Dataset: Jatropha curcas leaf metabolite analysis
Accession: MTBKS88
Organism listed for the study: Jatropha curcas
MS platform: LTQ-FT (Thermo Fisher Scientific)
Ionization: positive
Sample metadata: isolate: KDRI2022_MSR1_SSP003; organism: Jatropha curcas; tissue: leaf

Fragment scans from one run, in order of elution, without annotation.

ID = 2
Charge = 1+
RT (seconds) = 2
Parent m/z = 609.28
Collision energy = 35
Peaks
448.20 | 100
397.21 | 83
577.36 | 20
436.16 | 15
195.10 | 13
365.19 | 11
368.30 | 8
236.19 | 6
592.18 | 3
174.20 | 3
224.11 | 2
591.12 | 2
434.27 | 2
395.25 | 2

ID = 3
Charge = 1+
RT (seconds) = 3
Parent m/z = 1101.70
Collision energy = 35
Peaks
665.29 | 100
1083.70 | 29
647.37 | 28
1043.42 | 21
485.29 | 16
607.33 | 10
892.24 | 9
486.21 | 7
891.39 | 6
504.20 | 4
632.20 | 4
536.28 | 3
391.38 | 3
988.61 | 3

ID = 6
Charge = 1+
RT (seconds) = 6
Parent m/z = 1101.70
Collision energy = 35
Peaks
665.36 | 100
647.35 | 26
1083.70 | 21
1043.36 | 15
485.31 | 15
607.40 | 8
970.39 | 5
988.54 | 5
504.30 | 5
486.25 | 4
892.45 | 4
514.36 | 3
745.36 | 3
1073.44 | 3

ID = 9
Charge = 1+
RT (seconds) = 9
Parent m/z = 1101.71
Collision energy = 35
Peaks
665.27 | 100
647.31 | 29
1083.50 | 29
1043.37 | 21
485.24 | 14
607.20 | 11
486.26 | 8
339.28 | 7
892.36 | 6
970.58 | 5
891.29 | 4
632.42 | 4
514.31 | 3
745.39 | 3

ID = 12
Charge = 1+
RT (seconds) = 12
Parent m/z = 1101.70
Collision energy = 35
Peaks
665.29 | 100
1083.58 | 24
647.26 | 22
1043.32 | 21
485.26 | 16
607.34 | 10
486.20 | 10
891.29 | 7
339.21 | 6
970.47 | 6
1073.46 | 4
632.35 | 4
504.32 | 4
988.37 | 3

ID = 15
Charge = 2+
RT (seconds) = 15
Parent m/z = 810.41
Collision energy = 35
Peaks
736.51 | 100
680.00 | 53
1164.47 | 19
788.07 | 17
666.03 | 16
722.59 | 14
1221.54 | 10
1065.46 | 9
1165.53 | 7
793.47 | 7
994.41 | 5
728.05 | 4
1222.57 | 3
792.78 | 3

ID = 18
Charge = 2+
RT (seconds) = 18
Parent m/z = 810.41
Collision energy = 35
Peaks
736.50 | 100
680.00 | 53
1164.51 | 22
788.05 | 19
722.53 | 16
666.05 | 13
793.24 | 10
1065.49 | 9
1221.57 | 8
1165.64 | 7
727.87 | 6
994.43 | 5
1066.50 | 4
1222.65 | 3

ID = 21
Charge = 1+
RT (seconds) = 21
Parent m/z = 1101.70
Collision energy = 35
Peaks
665.28 | 100
647.24 | 29
1083.63 | 27
1043.37 | 19
485.32 | 13
607.26 | 10
339.34 | 8
891.47 | 7
892.44 | 6
486.28 | 5
745.38 | 5
372.40 | 4
632.28 | 4
514.34 | 3

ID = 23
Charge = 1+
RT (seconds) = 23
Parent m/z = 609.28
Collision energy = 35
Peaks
448.23 | 100
397.24 | 73
577.29 | 18
436.22 | 13
195.14 | 12
368.24 | 10
365.23 | 10
396.43 | 7
236.17 | 6
592.35 | 3
591.31 | 3
336.18 | 3
434.27 | 3
224.17 | 2

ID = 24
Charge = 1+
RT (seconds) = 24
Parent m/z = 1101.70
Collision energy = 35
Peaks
665.24 | 100
1083.69 | 29
647.39 | 28
1043.46 | 15
485.23 | 14
607.41 | 8
339.30 | 6
891.51 | 6
892.49 | 6
504.36 | 5
486.27 | 5
745.40 | 5
834.46 | 5
1073.54 | 4

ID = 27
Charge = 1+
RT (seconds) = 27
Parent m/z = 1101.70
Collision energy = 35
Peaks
665.28 | 100
1083.58 | 28
647.28 | 24
1043.41 | 22
485.27 | 16
892.31 | 6
970.51 | 5
486.33 | 5
504.16 | 5
632.35 | 4
891.32 | 4
607.40 | 4
988.41 | 4
391.33 | 3

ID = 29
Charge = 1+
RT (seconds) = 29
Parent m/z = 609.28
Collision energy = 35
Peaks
448.20 | 100
397.26 | 74
577.26 | 18
436.22 | 13
195.08 | 11
365.25 | 9
368.19 | 8
396.42 | 8
236.24 | 5
395.25 | 3
592.24 | 3
434.12 | 3
591.31 | 2
174.10 | 2
